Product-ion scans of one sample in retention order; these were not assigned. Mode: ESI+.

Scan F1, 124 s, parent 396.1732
#mz, Int.
140.0693, 6
283.0943, 3
285.1149, 3
396.1740, 100

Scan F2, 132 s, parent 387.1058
#mz, Int.
86.0972, 7
89.0607, 22
133.0869, 8
140.0692, 8
387.1053, 100

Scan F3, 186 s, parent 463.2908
#mz, Int.
95.0865, 2
109.0654, 2
123.0817, 2
135.1185, 1
140.0701, 2
171.1198, 2
173.1348, 2
189.1298, 2
204.9577, 1
245.2560, 2
438.0062, 2
447.2068, 2
447.3521, 2
463.2879, 100

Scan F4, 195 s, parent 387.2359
#mz, Int.
86.0970, 1
89.0606, 1
133.0875, 1
387.2353, 100

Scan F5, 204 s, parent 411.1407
#mz, Int.
83.0498, 61
95.0864, 84
99.0446, 77
107.0863, 75
111.0813, 82
115.0766, 72
131.0712, 73
133.1025, 80
133.9640, 60
135.0819, 100
147.9393, 64
151.0762, 63
316.3646, 79
371.1854, 73

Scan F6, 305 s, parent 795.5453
#mz, Int.
89.0605, 1
795.5443, 100

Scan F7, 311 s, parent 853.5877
#mz, Int.
853.5869, 100

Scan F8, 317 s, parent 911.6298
#mz, Int.
911.6287, 100

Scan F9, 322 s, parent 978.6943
#mz, Int.
103.0754, 16
115.0755, 3
117.0911, 12
131.0704, 100
132.0737, 6
175.1331, 4
189.1120, 5
447.3471, 5

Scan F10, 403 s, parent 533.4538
#mz, Int.
533.4538, 100

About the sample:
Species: Zea mays with Bacillus subtilis
Instrument: Q-Exactive
Preparation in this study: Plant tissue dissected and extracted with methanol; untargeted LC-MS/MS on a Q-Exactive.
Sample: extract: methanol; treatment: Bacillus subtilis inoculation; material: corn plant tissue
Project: Corn-Bacillus Interaction V
Repository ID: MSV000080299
